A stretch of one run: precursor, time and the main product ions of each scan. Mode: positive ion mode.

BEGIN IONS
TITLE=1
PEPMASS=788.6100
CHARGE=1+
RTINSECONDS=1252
184.0656 100
185.0438 19
END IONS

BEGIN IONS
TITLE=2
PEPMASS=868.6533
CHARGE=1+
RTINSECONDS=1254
502.3890 7
808.6620 12
809.6737 17
810.6758 100
END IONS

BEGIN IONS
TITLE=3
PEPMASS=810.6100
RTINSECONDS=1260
184.0626 23
626.6315 11
627.5924 4
749.6772 9
750.5509 100
751.5554 44
END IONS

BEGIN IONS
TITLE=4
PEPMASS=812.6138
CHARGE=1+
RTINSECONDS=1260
184.0512 100
751.6469 6
752.5905 28
END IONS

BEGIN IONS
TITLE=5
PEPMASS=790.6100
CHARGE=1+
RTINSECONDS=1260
184.0736 100
185.0772 41
186.0779 39
187.0813 9
END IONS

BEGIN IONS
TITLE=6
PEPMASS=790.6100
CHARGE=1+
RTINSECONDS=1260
184.0807 100
185.0787 49
186.0617 44
187.0775 9
END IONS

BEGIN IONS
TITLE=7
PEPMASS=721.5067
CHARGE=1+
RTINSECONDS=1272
184.0735 100
185.0772 21
186.0779 8
280.2998 21
END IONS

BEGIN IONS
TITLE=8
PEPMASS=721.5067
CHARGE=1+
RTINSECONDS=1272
184.0869 100
185.0420 23
186.1295 7
283.2208 9
481.4606 5
575.6955 8
580.5870 5
591.4739 10
597.5913 36
661.5671 12
663.4719 9
675.7991 7
703.6966 12
704.6495 10
END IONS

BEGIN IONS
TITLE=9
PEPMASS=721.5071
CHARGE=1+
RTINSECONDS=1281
184.0735 100
185.0771 25
186.0779 14
END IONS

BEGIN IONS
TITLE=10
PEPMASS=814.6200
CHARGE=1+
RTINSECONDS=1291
184.0556 100
185.0460 20
END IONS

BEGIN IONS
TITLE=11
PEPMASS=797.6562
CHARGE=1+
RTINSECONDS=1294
184.0622 100
185.0351 6
737.5884 7
738.5788 5
779.6939 15
END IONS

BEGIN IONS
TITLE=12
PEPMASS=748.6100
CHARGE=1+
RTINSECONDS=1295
184.0648 100
185.0423 22
186.0420 7
END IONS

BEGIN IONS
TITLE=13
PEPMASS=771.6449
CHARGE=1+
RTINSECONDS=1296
184.0619 100
711.5859 16
712.5815 6
753.6921 12
END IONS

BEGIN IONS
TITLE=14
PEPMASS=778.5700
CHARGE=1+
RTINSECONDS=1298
385.2998 18
386.2751 28
387.2716 17
389.3537 23
390.3074 67
392.3052 76
393.2764 100
394.2715 40
637.5634 5
748.7991 4
759.6222 16
760.5991 38
END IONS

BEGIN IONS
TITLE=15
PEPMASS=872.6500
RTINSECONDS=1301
184.0642 100
812.5369 16
813.6420 15
855.6699 5
END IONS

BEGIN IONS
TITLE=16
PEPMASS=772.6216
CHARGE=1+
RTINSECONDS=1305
184.0323 100
630.5950 16
631.5795 38
END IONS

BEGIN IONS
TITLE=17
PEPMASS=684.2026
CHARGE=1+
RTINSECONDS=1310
147.0657 8
149.0452 29
221.0847 43
225.0434 28
239.0950 15
266.2847 26
281.0514 17
285.0101 19
299.0621 14
341.0183 100
355.0706 70
359.0290 80
400.9858 18
429.0890 39
END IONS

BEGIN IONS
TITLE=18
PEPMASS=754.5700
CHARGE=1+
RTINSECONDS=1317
361.3278 13
362.3437 22
363.3221 14
392.3503 68
393.3367 100
394.3353 56
735.7062 6
736.6756 37
END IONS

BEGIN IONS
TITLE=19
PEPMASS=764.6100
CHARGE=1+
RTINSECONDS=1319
184.0477 100
185.0529 22
186.0623 7
END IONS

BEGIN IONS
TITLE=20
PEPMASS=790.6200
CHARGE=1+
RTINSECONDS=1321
184.0531 100
185.0352 16
747.5158 11
END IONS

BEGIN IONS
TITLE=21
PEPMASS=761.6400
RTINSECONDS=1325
184.0672 100
185.0653 32
186.0755 11
743.6584 23
END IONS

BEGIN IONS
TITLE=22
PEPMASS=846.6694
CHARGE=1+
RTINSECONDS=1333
661.6750 12
787.6914 51
788.7048 100
816.7160 4
837.3634 5
END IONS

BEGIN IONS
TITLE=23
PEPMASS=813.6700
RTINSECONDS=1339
184.0802 100
185.0689 21
186.0521 7
794.7848 12
795.8151 23
END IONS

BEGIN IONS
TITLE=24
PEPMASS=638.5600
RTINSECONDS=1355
337.3248 8
338.3499 14
339.2928 14
340.3425 14
341.3306 9
603.6089 88
620.7637 8
621.6393 100
END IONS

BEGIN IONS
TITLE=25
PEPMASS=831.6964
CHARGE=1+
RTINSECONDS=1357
184.0944 100
813.8123 11
END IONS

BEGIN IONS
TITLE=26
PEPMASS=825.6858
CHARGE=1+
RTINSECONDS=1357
184.0798 100
765.6310 9
766.6744 17
795.7771 5
807.7894 20
END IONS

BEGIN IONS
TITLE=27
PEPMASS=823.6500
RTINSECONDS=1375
146.9821 8
184.0736 92
185.0773 10
638.5846 8
639.5889 29
640.5917 79
763.5817 24
764.5829 100
823.6539 32
END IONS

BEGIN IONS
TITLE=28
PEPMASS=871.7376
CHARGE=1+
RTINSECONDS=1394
524.4849 4
633.4598 9
687.7515 15
688.5963 100
689.6024 16
811.6555 13
812.5929 52
813.6451 35
814.2506 4
853.4982 24
854.5955 7
END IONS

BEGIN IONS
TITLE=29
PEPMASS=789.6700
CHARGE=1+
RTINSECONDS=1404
184.0764 100
185.0405 24
186.0288 9
770.7583 7
771.8110 17
END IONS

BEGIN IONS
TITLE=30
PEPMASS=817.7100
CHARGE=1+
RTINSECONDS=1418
184.0570 100
185.0322 26
186.0292 9
799.7472 13
END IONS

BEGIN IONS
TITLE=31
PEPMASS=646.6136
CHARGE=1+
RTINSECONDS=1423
610.7506 5
628.6469 100
629.5521 10
END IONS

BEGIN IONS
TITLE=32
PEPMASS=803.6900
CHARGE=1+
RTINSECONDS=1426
184.0858 100
184.9888 17
784.7209 17
785.7153 9
END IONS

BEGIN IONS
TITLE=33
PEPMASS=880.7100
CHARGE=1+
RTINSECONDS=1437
184.0625 100
185.0857 21
186.0795 5
END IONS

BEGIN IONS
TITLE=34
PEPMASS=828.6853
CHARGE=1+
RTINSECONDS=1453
184.0995 100
798.5522 9
799.4850 10
END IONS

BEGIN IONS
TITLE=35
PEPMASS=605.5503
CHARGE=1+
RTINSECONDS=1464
247.2148 1
264.2881 7
265.2508 7
267.2252 2
282.2790 1
321.3581 1
341.2965 3
531.4725 1
574.6877 1
575.6144 1
586.6049 12
587.6045 9
605.5585 100
END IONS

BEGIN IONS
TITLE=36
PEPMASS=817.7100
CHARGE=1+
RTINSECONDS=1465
184.1019 100
185.0418 27
186.0490 8
799.7819 30
END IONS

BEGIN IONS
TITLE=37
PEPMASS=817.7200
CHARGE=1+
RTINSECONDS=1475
184.0404 100
799.8022 14
817.7128 13
END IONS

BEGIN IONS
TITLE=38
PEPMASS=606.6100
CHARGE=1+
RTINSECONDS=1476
236.2375 13
237.2410 12
252.2695 11
253.2726 12
264.2689 90
265.2723 100
266.2842 22
282.2797 23
283.2829 25
284.2861 5
340.3579 12
587.5956 6
588.6066 16
606.6149 7
END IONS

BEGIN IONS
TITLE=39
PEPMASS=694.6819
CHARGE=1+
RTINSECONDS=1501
309.2421 44
311.3157 44
385.4032 6
607.5377 6
618.6226 10
634.4233 14
635.3705 12
636.6105 31
637.3936 6
651.3816 5
658.6688 9
676.6650 100
677.5005 28
685.7858 11
END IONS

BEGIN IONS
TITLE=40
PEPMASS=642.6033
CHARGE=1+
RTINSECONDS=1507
267.1035 4
284.3498 5
341.3290 28
369.4206 5
523.4822 4
568.3298 5
582.4985 4
583.4099 4
584.6809 4
606.8696 4
607.6815 22
624.5479 25
625.5575 41
642.5940 100
END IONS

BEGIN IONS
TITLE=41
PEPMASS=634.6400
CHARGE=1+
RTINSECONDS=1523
264.3318 28
265.2958 36
266.2657 17
603.7054 4
604.6946 12
615.7700 25
616.6861 100
END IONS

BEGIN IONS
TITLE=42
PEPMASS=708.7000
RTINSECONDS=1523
411.3732 11
624.3030 9
632.6469 46
648.4390 16
649.8252 23
650.6517 100
651.4668 14
662.8248 15
663.5875 68
672.5839 15
673.5099 10
689.9740 9
690.5918 74
691.4424 50
END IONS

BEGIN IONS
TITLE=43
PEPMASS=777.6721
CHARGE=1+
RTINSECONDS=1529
432.3066 4
551.5392 5
603.3691 4
647.4155 6
653.6949 8
689.6825 4
717.5352 16
718.5667 4
719.6357 4
742.5070 4
759.0139 8
759.6777 25
760.6332 25
777.6774 100
END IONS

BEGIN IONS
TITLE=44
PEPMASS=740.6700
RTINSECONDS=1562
439.4436 24
440.4282 62
441.3851 47
467.4835 7
468.4703 11
469.4547 10
494.4956 9
495.4767 11
521.5285 22
522.5273 75
523.5134 100
551.5327 6
722.7850 43
723.6979 25
END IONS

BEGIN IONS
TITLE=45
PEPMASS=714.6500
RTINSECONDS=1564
439.4581 24
440.4811 61
441.4520 48
467.5352 9
468.5145 28
469.5024 28
495.5677 26
496.5409 88
497.4970 100
524.5737 6
525.5829 7
END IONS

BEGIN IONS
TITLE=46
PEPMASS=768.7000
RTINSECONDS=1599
467.4672 39
468.4194 98
469.4121 84
494.4611 41
495.4333 46
496.4675 34
497.5020 32
521.5281 24
522.4626 64
523.4708 76
550.4946 62
551.4988 100
750.7902 37
751.7713 48
END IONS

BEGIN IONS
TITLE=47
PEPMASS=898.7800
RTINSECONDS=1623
598.5899 11
599.5873 14
600.6131 13
601.5945 19
602.6055 15
603.5942 13
863.9245 6
880.8552 19
881.8666 100
END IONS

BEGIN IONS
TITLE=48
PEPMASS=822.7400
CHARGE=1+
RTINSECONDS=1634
521.5461 32
522.5239 96
523.5059 100
524.5040 15
525.5277 13
548.5062 19
549.5015 29
550.5163 22
551.5358 24
576.5761 22
577.5541 30
604.6156 29
605.5770 51
805.7513 49
END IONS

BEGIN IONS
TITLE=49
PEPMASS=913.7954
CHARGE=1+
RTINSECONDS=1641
453.7643 12
502.2217 12
565.5772 35
566.5914 12
589.5779 24
590.7698 24
591.5588 38
592.6941 26
594.6013 19
615.6354 18
878.8030 18
895.8071 99
896.8369 83
913.8023 100
END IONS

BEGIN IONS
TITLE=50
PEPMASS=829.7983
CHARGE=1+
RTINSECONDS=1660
109.1012 5
225.2225 7
523.4723 42
570.5477 100
780.2701 4
END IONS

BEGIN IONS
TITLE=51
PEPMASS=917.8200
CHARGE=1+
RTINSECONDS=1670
311.0041 15
421.1813 14
497.2578 15
509.4074 13
577.4944 29
578.6340 19
601.8467 20
635.6617 32
649.8765 15
691.9434 19
705.8012 23
857.6642 39
899.9811 100
900.7094 24
END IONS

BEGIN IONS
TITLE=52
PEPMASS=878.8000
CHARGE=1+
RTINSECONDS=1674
577.5729 40
578.5319 54
579.5411 59
580.5629 44
581.5378 27
597.5131 78
599.5353 69
602.6710 13
603.5686 44
604.6533 71
605.5527 48
623.5345 100
843.8860 10
861.8180 98
END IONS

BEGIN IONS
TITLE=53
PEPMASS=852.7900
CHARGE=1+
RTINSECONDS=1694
551.6279 23
552.5972 68
553.5794 73
577.6827 26
578.6603 89
579.6057 100
835.8787 22
END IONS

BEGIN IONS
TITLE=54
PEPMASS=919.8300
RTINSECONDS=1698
483.5280 15
551.5421 19
581.7271 16
615.5164 18
645.5560 15
663.6218 22
677.3018 16
681.9014 15
729.7136 13
745.5728 27
859.7192 26
861.4264 23
901.9291 100
902.8939 29
END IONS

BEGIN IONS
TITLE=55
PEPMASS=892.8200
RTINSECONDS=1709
578.5950 14
579.5817 12
590.5975 6
591.6245 34
592.6261 100
593.6087 99
603.6055 13
604.6333 48
605.6058 52
617.6282 5
618.6512 21
619.6319 23
874.8563 7
875.9007 36
END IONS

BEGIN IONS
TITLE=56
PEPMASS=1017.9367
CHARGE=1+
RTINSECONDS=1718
369.3329 100
493.4990 9
565.5402 7
647.6428 26
649.6375 59
729.6876 5
737.7464 4
END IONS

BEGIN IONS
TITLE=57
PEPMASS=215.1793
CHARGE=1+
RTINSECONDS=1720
81.1086 12
105.0471 32
119.0581 52
121.1105 48
131.1334 10
133.1322 100
135.0863 21
145.1366 63
147.1231 22
173.1375 58
187.1918 88
END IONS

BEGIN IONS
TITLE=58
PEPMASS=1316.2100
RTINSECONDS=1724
724.6908 37
888.9051 32
1032.7275 36
1082.8918 34
1089.3627 45
1173.9900 44
1183.7174 36
1197.9628 38
1226.0233 33
1253.0935 38
1255.9689 41
1280.4991 67
1298.0077 59
1299.3582 100
END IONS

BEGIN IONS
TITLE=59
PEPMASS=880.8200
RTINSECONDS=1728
552.5718 4
577.6099 23
578.6382 76
579.6324 100
580.6192 78
581.5815 68
605.6699 24
606.6631 82
607.6420 86
863.8994 20
END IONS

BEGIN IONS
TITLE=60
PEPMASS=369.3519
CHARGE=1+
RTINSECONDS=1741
135.1063 53
147.1081 48
149.1144 39
161.1103 70
175.1752 45
189.1558 54
203.1613 61
215.1338 46
233.2136 63
243.1986 100
257.2387 56
259.2195 55
273.2640 41
287.2519 62
END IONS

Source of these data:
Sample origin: Homo sapiens
Instrument: LTQ Velos ETD
Study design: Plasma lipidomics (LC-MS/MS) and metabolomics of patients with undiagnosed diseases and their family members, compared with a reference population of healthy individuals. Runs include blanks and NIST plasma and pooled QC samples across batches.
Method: LC-MS/MS lipidomics, positive mode
Clinical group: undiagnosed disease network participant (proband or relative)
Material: blood plasma
Dataset: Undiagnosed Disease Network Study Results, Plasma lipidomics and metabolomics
